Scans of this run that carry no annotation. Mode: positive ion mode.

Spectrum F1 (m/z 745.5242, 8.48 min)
184.075 74
309.283 31
310.285 49
337.115 44
365.139 36
743.504 37
745.523 999

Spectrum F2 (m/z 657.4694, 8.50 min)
309.283 8
310.289 19
311.291 10
337.111 7
338.119 10
340.122 7
653.948 5
654.445 5
655.450 7
657.470 999

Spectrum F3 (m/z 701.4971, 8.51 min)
184.077 72
309.289 21
310.289 17
311.287 23
337.114 24
339.300 23
365.142 54
698.381 15
699.474 18
701.496 999

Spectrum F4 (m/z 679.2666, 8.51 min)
309.286 25
337.113 475
338.116 113
365.145 999
366.148 225
367.146 35

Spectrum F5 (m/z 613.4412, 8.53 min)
310.292 11
311.291 9
317.178 23
331.180 7
337.109 16
610.419 7
611.343 7
611.420 102
611.922 66
613.442 999

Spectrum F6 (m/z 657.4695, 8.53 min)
309.282 30
310.294 27
337.109 29
338.113 51
339.116 44
654.473 24
655.468 43
657.467 999

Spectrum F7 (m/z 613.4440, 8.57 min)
317.180 140
318.181 73
337.115 125
610.359 84
611.423 524
611.916 209
613.443 999

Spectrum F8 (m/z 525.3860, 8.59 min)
95.087 34
211.098 65
217.163 31
313.279 33
339.300 45
522.367 41
522.607 294
523.369 353
523.612 133
525.388 999

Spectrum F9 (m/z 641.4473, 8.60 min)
117.093 37
175.139 21
325.207 58
337.114 44
338.118 17
389.260 18
447.305 19
505.337 16
621.429 22
641.449 999

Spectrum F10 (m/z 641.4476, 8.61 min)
117.095 28
175.136 26
186.128 20
325.206 49
337.115 35
389.262 20
447.300 26
505.350 23
638.439 17
641.450 999

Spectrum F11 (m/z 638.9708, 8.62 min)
117.094 999
175.137 429
233.182 684
325.205 846
331.219 406
337.113 922
389.258 574
447.308 574
563.387 365
621.431 354

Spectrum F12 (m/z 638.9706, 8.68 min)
175.139 310
313.208 260
325.204 999
326.209 279
337.110 656
389.259 299
447.301 233
563.395 237
636.498 231
637.450 403

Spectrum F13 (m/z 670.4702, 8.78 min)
117.094 45
175.133 27
186.131 25
233.178 26
337.115 28
389.259 19
447.304 18
667.522 51
668.538 27
670.469 999

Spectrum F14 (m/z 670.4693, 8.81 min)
117.094 25
175.135 23
233.179 13
337.111 17
365.143 17
389.258 20
447.304 27
563.390 18
667.521 20
670.469 999

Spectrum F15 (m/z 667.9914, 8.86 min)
117.094 999
157.106 515
175.137 891
186.127 418
233.178 547
331.218 434
389.255 509
447.304 774
505.345 835
563.387 590

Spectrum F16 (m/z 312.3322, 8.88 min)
88.078 103
105.036 239
149.062 486
150.067 17
310.316 41
312.333 999

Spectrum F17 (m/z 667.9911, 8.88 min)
117.094 767
175.138 999
325.206 485
331.214 635
337.108 714
365.139 456
389.257 613
447.295 885
563.387 840
621.430 422

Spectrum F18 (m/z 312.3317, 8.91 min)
88.078 185
105.036 217
149.063 698
150.069 25
310.317 25
312.332 999

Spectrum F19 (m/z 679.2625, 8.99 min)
117.094 28
337.111 440
338.115 89
365.143 999
366.145 200
367.149 31

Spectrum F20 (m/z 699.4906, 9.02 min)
117.093 35
175.136 32
184.077 387
389.258 42
447.302 36
505.347 31
563.386 25
621.422 20
679.467 20
699.490 999

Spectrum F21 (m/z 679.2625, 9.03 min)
108.088 39
115.078 28
117.094 64
157.125 36
175.135 47
337.110 484
338.115 97
365.142 999
366.146 221
367.148 33

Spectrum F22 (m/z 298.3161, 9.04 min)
242.256 21
298.315 999

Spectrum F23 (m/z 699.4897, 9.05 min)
117.093 35
175.136 32
184.076 257
233.178 20
389.256 34
447.303 39
563.383 26
621.433 20
679.473 21
699.490 999

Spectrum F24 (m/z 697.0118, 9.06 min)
117.094 999
175.136 937
389.258 919
447.302 812
505.348 618
563.386 445
621.426 534
679.467 431
693.469 908
694.471 575

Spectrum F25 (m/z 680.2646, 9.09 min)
87.046 28
108.088 28
117.093 61
157.124 26
175.136 40
337.111 487
338.115 96
365.142 999
366.145 255
367.148 29

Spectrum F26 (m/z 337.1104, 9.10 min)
298.315 140
299.322 35
335.187 38
337.110 999

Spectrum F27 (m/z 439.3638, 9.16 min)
121.104 73
123.118 73
135.120 109
149.134 68
159.121 106
175.151 83
186.219 59
287.243 72
437.358 62
439.363 999

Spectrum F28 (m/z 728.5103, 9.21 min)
117.094 39
175.136 33
184.076 38
447.302 34
724.983 31
725.504 73
725.840 66
726.179 47
726.509 33
728.510 999

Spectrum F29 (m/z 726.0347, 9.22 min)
117.094 999
175.135 866
233.178 734
447.301 996
505.342 824
563.387 870
621.427 945
679.470 620
723.405 793
724.476 891

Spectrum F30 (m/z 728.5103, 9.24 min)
117.092 48
175.136 28
389.256 36
447.302 35
505.341 42
621.427 39
725.510 56
725.844 54
726.180 32
728.510 999

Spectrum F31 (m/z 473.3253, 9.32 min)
249.071 190
305.136 479
306.138 90
361.199 999
362.202 227
417.262 198
418.265 57

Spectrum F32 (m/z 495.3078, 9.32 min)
362.202 14
492.553 10
495.307 999

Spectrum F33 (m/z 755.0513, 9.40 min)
117.093 372
175.136 278
184.076 999
186.127 242
233.180 310
389.255 328
447.297 303
505.343 340
563.381 306
621.427 223

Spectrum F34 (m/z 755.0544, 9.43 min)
117.093 901
157.106 425
175.135 582
184.076 999
186.128 576
389.257 634
447.298 877
505.343 679
563.388 591
621.426 576

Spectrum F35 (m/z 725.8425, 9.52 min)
361.274 51
409.276 65
438.290 64
447.300 81
467.315 81
467.813 53
496.334 56
525.361 71
679.472 64
725.843 999

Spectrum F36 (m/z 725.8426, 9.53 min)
117.091 90
175.136 79
361.280 54
409.274 109
438.299 70
467.309 79
505.337 60
525.357 59
621.419 74
725.842 999

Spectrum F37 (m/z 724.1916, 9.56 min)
117.092 726
361.282 772
380.249 767
409.276 614
438.296 707
447.299 786
467.316 999
496.336 562
679.473 662
720.997 811

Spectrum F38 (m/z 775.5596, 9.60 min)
117.093 999
157.125 445
175.136 790
186.126 409
389.256 667
447.297 733
505.341 539
563.385 426
621.425 439
679.471 402

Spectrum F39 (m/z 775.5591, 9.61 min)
117.093 999
157.125 428
175.136 798
233.178 506
389.257 744
447.299 801
505.342 626
563.383 576
621.429 493
679.469 538

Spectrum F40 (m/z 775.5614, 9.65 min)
117.093 999
157.124 412
175.136 914
233.178 484
389.256 819
447.299 976
505.341 811
563.384 627
621.426 589
679.469 517

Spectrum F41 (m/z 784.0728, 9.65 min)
117.092 611
175.136 490
184.076 999
233.178 316
389.258 600
447.300 674
505.342 567
563.383 477
621.430 508
679.469 398

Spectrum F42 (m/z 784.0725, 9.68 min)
117.093 621
175.136 549
184.076 999
233.177 337
389.256 481
447.298 614
505.340 599
563.385 572
621.426 475
679.471 451

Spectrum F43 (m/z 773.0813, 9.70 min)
115.078 607
117.093 999
175.135 707
389.257 641
447.299 804
505.342 692
563.385 578
621.424 494
679.468 531
771.524 534

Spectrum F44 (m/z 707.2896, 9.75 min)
108.087 66
117.093 72
137.111 40
175.134 62
184.076 400
185.079 45
337.109 48
365.140 999
366.144 259
367.146 38

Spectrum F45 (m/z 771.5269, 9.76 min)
87.046 85
117.092 104
175.135 44
184.075 69
389.260 61
447.298 60
505.340 53
679.471 51
737.510 45
771.528 999

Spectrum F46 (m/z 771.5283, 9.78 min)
87.046 53
115.077 54
117.093 59
184.077 69
337.108 53
389.257 38
447.300 41
505.344 58
679.467 41
771.526 999

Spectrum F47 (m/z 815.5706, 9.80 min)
117.092 50
175.136 42
186.126 39
389.252 36
447.298 58
505.340 50
563.381 48
679.465 44
737.504 40
815.571 999

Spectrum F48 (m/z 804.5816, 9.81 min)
117.093 999
175.136 889
233.179 431
389.255 568
447.298 736
505.341 639
563.384 483
679.469 507
737.510 450
802.898 944

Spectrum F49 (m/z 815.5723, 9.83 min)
117.092 44
175.135 35
186.127 31
389.256 41
447.297 51
505.342 52
563.383 43
621.426 46
679.470 38
815.571 999

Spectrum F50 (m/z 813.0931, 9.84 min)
117.093 776
175.135 690
186.126 493
389.256 676
447.296 999
505.342 795
563.383 784
621.425 753
679.469 600
737.509 461

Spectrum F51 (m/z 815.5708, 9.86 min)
117.093 39
175.135 34
389.256 46
447.299 56
505.341 44
563.382 47
621.424 41
679.468 41
737.510 30
815.571 999

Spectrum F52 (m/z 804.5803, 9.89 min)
117.092 999
175.136 740
389.256 675
447.299 871
505.342 762
563.382 719
621.424 580
679.468 586
737.510 509
802.897 566

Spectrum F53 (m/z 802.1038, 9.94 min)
117.093 356
175.135 244
389.255 200
447.297 244
505.340 276
563.380 234
621.424 206
679.467 212
737.510 179
800.547 999

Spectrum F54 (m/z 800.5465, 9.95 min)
99.082 152
117.093 277
157.126 157
175.136 255
447.297 186
505.344 181
563.381 173
621.427 175
795.553 143
800.547 999

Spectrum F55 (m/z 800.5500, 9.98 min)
117.093 212
175.137 145
186.126 133
389.253 160
438.291 138
447.294 140
505.337 131
525.356 123
737.508 170
800.549 999

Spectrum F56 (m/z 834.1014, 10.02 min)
117.093 999
175.135 945
233.176 486
389.255 604
447.299 786
505.340 787
563.385 675
621.424 690
679.467 537
737.512 441

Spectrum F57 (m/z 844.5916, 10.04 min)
117.092 46
175.136 44
389.255 40
447.297 66
505.339 52
563.382 55
621.423 53
679.467 51
737.511 38
844.592 999

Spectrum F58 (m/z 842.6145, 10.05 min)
117.092 761
175.135 727
186.127 628
389.255 629
447.297 999
505.340 951
563.383 928
621.426 899
679.470 801
737.510 746

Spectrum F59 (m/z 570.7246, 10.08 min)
174.075 111
203.095 55
247.049 44
249.064 44
337.107 45
365.150 49
447.295 63
505.343 63
563.380 47
570.725 999

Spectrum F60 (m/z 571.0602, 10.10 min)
174.074 106
175.072 51
203.094 50
204.095 61
249.065 103
337.112 51
389.256 61
447.296 49
505.338 59
571.058 999

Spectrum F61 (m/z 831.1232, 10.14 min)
117.093 544
175.135 413
389.255 342
447.297 407
505.339 465
563.383 451
621.424 340
679.466 305
737.509 311
829.567 999

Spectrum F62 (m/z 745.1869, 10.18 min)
117.092 89
157.125 67
380.249 63
409.270 69
438.290 120
447.296 90
467.318 99
621.427 76
737.511 75
745.187 999

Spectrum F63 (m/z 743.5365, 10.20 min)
117.092 890
157.105 553
157.122 669
175.133 686
389.255 583
438.292 999
447.297 769
467.315 818
496.334 734
737.505 709

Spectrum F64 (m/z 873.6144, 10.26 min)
117.093 70
175.134 48
389.255 53
447.297 67
505.339 69
563.381 63
621.425 66
679.466 67
737.511 63
873.613 999

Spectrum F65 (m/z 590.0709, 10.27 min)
174.074 48
175.070 48
203.096 57
204.092 40
249.068 56
365.147 39
447.297 62
505.337 63
563.386 56
590.073 999

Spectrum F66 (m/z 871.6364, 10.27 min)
117.092 841
175.136 702
186.126 563
389.255 634
447.297 907
505.338 812
563.379 677
621.424 999
679.467 811
737.510 658

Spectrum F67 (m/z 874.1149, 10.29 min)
117.093 55
175.135 47
389.256 57
447.299 65
505.340 54
563.381 65
621.425 67
679.466 63
872.602 49
874.114 999

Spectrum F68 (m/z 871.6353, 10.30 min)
117.092 804
175.134 919
389.256 736
447.297 954
505.339 999
563.380 913
621.424 955
679.466 819
737.509 798
795.551 743

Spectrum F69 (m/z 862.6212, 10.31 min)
117.093 999
175.135 777
233.177 536
389.257 519
447.297 644
505.338 586
563.380 481
621.425 518
679.464 521
737.510 464

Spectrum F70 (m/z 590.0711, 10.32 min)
117.093 35
155.080 44
174.074 79
203.095 66
249.064 56
307.111 36
389.255 49
447.298 51
563.379 49
590.071 999

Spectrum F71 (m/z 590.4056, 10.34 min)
174.074 45
175.073 47
203.093 42
232.116 40
249.066 47
389.254 51
447.294 58
505.336 42
563.382 51
590.407 999

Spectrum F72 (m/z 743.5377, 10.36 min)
117.092 818
175.137 582
186.127 582
409.272 825
447.295 679
467.315 999
496.335 731
505.340 698
679.469 745
737.506 858

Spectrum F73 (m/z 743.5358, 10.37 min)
117.092 812
409.271 774
438.292 693
447.294 659
467.312 864
467.812 659
496.334 750
505.339 764
679.466 704
737.510 999

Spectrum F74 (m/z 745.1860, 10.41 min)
117.093 81
409.270 111
438.294 76
447.298 92
467.313 91
496.334 71
505.339 77
679.468 75
737.505 79
745.188 999

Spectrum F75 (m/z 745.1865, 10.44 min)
117.091 83
175.135 77
409.271 86
438.295 117
447.296 88
467.315 119
496.335 107
679.464 83
737.511 94
745.189 999

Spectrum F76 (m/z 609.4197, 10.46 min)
117.092 43
174.073 76
175.135 30
389.255 47
438.291 36
447.296 84
467.817 32
505.337 49
563.383 60
609.419 999

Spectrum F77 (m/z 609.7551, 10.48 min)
117.092 54
203.097 38
249.066 43
389.256 53
409.271 40
438.292 39
447.296 87
505.339 48
563.380 49
609.753 999

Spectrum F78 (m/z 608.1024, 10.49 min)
174.073 646
203.095 743
232.117 768
389.253 717
409.272 660
438.290 537
447.296 999
467.311 548
505.338 893
563.381 619

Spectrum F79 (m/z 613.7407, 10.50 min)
174.074 336
175.072 304
203.095 362
249.065 327
251.060 265
307.108 295
447.296 255
610.090 802
610.422 999
610.757 732

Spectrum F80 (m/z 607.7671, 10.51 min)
117.092 510
174.073 552
203.095 769
232.116 397
249.065 449
389.255 688
409.275 486
447.297 999
505.340 880
563.382 681

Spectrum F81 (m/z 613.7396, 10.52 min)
174.074 333
209.034 243
249.065 278
307.108 293
365.150 240
539.274 189
563.380 217
610.087 622
610.421 999
610.759 519

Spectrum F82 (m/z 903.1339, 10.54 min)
117.091 51
175.135 50
447.297 66
505.339 66
563.382 72
621.423 64
679.468 76
737.515 67
795.550 58
903.134 999

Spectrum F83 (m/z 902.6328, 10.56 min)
117.093 72
186.127 63
447.297 59
505.341 88
563.380 60
621.422 98
679.468 85
737.510 66
795.553 57
902.633 999

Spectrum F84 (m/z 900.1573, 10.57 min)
117.092 999
175.135 830
186.126 830
389.256 715
447.297 837
505.340 912
563.386 650
621.419 819
679.466 819
737.507 940

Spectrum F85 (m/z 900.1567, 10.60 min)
117.091 771
157.109 858
186.127 733
389.255 780
505.348 914
563.379 848
621.425 999
679.463 840
737.505 895
795.548 933

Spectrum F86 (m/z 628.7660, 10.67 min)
117.091 51
203.095 56
380.249 53
389.257 81
409.269 71
438.293 58
447.297 96
505.339 87
621.421 92
628.768 999

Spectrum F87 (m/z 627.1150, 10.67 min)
117.092 347
313.203 313
389.254 539
409.275 284
438.293 317
447.296 648
505.337 337
563.386 394
621.423 548
624.039 999

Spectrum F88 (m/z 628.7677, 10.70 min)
203.095 52
232.115 46
380.252 44
389.256 81
438.291 57
447.297 77
505.336 77
563.382 65
621.425 68
628.768 999

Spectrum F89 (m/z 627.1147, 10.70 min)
117.092 663
174.075 443
389.254 937
409.272 723
447.294 931
467.317 632
505.336 764
563.381 623
621.423 759
624.035 999

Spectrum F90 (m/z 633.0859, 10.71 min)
174.074 276
203.095 232
247.052 204
249.066 307
505.335 215
563.378 228
629.102 199
629.435 999
629.769 918
630.105 579

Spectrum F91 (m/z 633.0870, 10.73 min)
174.074 293
203.095 209
249.063 180
307.106 186
365.149 206
563.383 192
621.425 206
629.437 881
629.769 999
630.105 485

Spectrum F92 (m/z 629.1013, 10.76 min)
117.093 36
380.252 36
389.254 60
409.270 48
447.297 79
467.312 38
505.339 64
563.383 59
621.423 57
629.101 999

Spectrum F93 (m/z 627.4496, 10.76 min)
117.093 612
175.134 449
389.252 915
409.272 434
447.296 999
467.314 625
496.336 519
505.340 712
563.381 682
621.423 834

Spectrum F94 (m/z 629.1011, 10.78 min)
117.092 52
389.254 87
409.270 47
438.292 48
447.298 90
467.314 43
505.340 78
563.378 64
621.422 87
629.101 999

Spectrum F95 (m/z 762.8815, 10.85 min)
117.093 999
175.135 676
233.175 621
438.294 593
447.294 772
467.315 748
496.337 906
505.342 727
525.353 682
621.423 610

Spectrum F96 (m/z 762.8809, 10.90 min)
175.134 652
186.126 644
409.274 899
438.291 999
438.794 679
447.299 858
467.314 830
505.340 613
621.424 782
737.503 746

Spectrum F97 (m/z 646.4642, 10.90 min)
117.092 631
175.136 446
231.945 375
337.107 999
389.255 396
447.295 663
505.339 570
525.356 374
563.378 490
621.424 456

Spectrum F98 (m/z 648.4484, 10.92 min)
186.125 42
337.107 303
389.253 54
409.272 59
438.292 59
447.295 77
505.339 60
563.380 48
621.422 62
648.449 999

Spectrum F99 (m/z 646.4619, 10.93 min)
117.093 470
175.135 404
337.108 999
389.254 661
409.272 638
438.289 705
447.299 693
505.337 457
563.381 679
621.424 718

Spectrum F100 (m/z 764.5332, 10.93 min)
117.092 106
175.135 116
409.270 164
438.291 143
447.299 109
467.310 117
496.333 131
554.378 102
737.506 128
764.536 999

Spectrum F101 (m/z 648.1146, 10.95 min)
117.093 62
337.109 158
389.253 85
438.291 79
447.296 96
467.314 53
505.343 90
563.381 74
621.428 80
648.114 999

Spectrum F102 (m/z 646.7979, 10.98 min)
117.092 458
175.134 421
337.107 704
389.255 659
409.271 519
438.292 471
447.297 999
505.339 699
563.382 610
621.422 607

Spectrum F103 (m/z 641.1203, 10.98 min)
117.092 808
175.134 576
389.253 800
409.272 832
438.291 846
447.296 999
467.313 456
505.339 785
563.382 529
621.421 476

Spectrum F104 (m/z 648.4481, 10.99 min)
117.092 56
337.107 95
389.255 64
438.293 60
447.298 79
467.314 49
505.339 78
563.379 63
621.419 70
648.448 999

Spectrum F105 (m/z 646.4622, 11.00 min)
117.092 612
380.249 562
389.254 966
409.270 741
438.292 707
447.296 999
467.312 713
505.340 845
563.379 759
621.423 931

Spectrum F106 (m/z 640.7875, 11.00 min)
117.092 819
380.253 444
389.255 963
409.272 623
438.293 609
447.296 999
467.313 659
505.336 679
563.379 595
621.422 559

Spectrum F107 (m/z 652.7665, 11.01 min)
174.074 233
203.094 191
232.116 205
249.064 249
337.107 999
338.111 189
621.425 210
649.118 614
649.449 498
649.784 160

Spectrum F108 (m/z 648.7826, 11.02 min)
117.092 79
337.107 143
389.255 114
409.270 81
447.296 136
467.312 94
505.338 133
563.381 124
621.424 124
648.783 999

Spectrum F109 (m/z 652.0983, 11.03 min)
174.074 73
249.064 64
337.107 296
563.381 79
648.114 73
648.449 762
648.783 999
649.119 554
649.451 179
649.785 78

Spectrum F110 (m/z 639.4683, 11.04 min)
117.092 502
380.249 548
389.255 529
409.271 528
438.295 558
447.296 999
467.312 535
496.334 478
505.336 676
621.426 403

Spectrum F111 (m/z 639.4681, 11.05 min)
117.092 610
380.248 583
389.255 893
409.270 722
438.292 794
447.297 999
467.314 635
496.336 537
505.340 584
563.385 452

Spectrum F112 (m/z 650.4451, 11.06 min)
174.074 24
249.064 21
337.107 109
447.294 31
505.338 23
563.380 26
621.421 33
648.114 922
648.448 999
648.782 563

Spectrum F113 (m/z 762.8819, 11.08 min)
117.092 832
175.135 785
409.273 748
438.292 999
447.298 775
467.314 860
496.336 678
505.336 656
563.378 810
737.507 695

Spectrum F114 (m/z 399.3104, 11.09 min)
115.965 127
116.971 64
117.961 59
133.975 46
396.426 92
397.296 58
399.313 999

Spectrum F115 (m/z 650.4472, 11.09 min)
174.073 26
337.108 128
338.114 24
447.296 35
505.339 34
563.382 29
621.422 34
648.114 869
648.448 999
648.783 562

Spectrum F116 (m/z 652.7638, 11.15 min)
99.081 69
174.073 107
232.117 74
249.064 89
337.107 999
338.111 197
563.377 66
621.418 78
649.117 199
649.446 110

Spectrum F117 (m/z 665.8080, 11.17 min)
117.092 575
175.134 738
389.257 745
409.274 507
438.290 999
447.294 756
467.311 521
505.340 970
563.372 661
621.420 801

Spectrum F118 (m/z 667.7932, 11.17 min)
380.249 74
389.254 56
409.272 60
438.292 69
447.299 105
467.313 69
505.338 68
563.381 63
621.423 89
667.796 999

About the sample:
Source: Homo sapiens
MS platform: maXis
Preparation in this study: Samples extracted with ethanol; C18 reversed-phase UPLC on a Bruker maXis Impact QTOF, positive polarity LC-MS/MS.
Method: C18 RP-UPLC maXis Impact positive mode
Clinical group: healthy late preterm infant
Material: oral cavity swab
Repository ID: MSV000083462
